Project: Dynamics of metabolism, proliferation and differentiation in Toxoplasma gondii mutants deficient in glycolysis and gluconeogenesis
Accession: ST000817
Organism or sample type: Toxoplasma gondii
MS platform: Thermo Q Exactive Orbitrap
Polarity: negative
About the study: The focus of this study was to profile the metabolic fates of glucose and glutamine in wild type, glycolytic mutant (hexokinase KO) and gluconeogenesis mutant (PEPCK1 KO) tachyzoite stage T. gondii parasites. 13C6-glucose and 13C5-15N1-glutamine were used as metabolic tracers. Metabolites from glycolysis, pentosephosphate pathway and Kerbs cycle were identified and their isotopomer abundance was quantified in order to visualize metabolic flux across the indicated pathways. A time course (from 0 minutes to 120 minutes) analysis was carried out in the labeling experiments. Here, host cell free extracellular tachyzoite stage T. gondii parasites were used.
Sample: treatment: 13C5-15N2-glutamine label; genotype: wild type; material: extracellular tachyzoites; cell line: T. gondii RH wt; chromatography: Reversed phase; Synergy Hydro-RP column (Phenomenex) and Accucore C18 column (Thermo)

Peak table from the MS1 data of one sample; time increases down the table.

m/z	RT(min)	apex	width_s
139.006	16.98	3.1e5	5
838.546	16.98	3.9e4	12
540.332	16.98	2.9e5	16
394.175	16.98	6.6e4	27
572.259	16.98	6.2e4	1
183.011	16.98	5.3e4	15
337.185	16.98	5.3e4	3
953.539	16.98	5.1e4	14
568.362	16.98	4.1e4	2
272.078	16.98	4.1e4	3
542.354	16.98	4.0e4	3
241.144	16.98	3.9e4	3
406.289	16.98	3.6e4	3
228.798	16.98	3.5e4	5
277.184	16.99	7.6e4	22
201.113	16.99	5.7e4	2
201.076	16.99	5.6e4	2
165.055	16.99	4.7e4	3
212.979	16.99	4.3e4	2
314.047	16.99	4.2e4	4
163.039	16.99	3.9e4	5
327.191	17.00	1.8e5	28
132.922	17.00	1.5e5	4
258.150	17.00	1.1e5	4
118.899	17.00	8.1e4	2
211.097	17.00	5.3e4	4
642.544	17.00	5.2e4	6
383.354	17.00	4.7e4	6
683.595	17.00	4.6e4	5
309.172	17.00	3.5e4	2
591.131	17.00	4.4e4	1
313.208	17.00	4.1e4	4
516.302	17.00	3.6e4	2
129.018	17.01	7.0e4	2
723.498	17.01	5.0e4	2
245.104	17.01	1.5e5	147
272.232	17.01	5.4e4	4
913.581	17.01	5.3e4	4
581.435	17.01	4.5e4	5
893.494	17.01	4.1e4	3
852.575	17.01	3.7e4	1
327.180	17.01	3.4e5	33
393.172	17.01	3.2e5	29
432.183	17.01	1.2e5	28
500.173	17.01	4.3e4	6
108.005	17.01	3.5e4	3
441.102	17.02	4.0e4	6
179.071	17.02	3.5e4	4
264.837	17.02	3.5e4	3
435.252	17.03	4.7e4	5
592.283	17.03	4.2e4	5
187.061	17.03	3.8e4	3
267.914	17.03	3.5e4	4
457.239	17.03	3.4e4	7
385.140	17.03	8.4e4	28
601.309	17.03	7.2e4	7
692.621	17.03	6.9e4	4
384.147	17.03	5.0e4	7
317.841	17.03	4.5e4	2
645.554	17.03	4.1e4	4
144.991	17.04	4.4e4	5
215.009	17.04	3.9e4	3
179.055	17.05	4.5e4	5
786.531	17.05	4.1e4	2
296.890	17.05	4.0e4	2
446.209	17.05	3.8e4	3
913.581	17.05	3.6e4	7
494.297	17.05	6.5e4	14
168.989	17.05	6.2e4	11
137.046	17.05	5.1e4	21
130.086	17.05	3.6e4	2
433.186	17.05	3.5e4	3
253.145	17.05	3.4e4	10
155.070	17.05	4.8e4	5
125.023	17.05	3.6e4	2
461.160	17.06	6.5e4	9
844.948	17.06	4.0e4	3
150.888	17.06	1.3e5	2
211.134	17.06	4.3e4	4
194.988	17.06	3.7e4	10
464.269	17.07	3.9e4	2
832.607	17.07	4.4e4	3
364.005	17.07	4.2e4	3
658.265	17.08	3.9e4	3
177.040	17.08	3.5e4	2
295.228	17.09	8.8e4	26
133.013	17.09	3.9e4	3
191.107	17.09	3.7e4	4
317.137	17.09	3.6e4	2
571.124	17.09	3.7e4	2
180.989	17.09	3.5e4	3
506.289	17.09	4.4e4	3
355.959	17.10	4.5e4	6
351.158	17.10	3.8e4	3
530.303	17.10	3.5e4	2
732.482	17.10	5.2e4	12
173.895	17.10	5.2e4	2
655.444	17.10	4.0e4	2
383.353	17.10	3.5e4	4
724.948	17.11	6.8e4	8
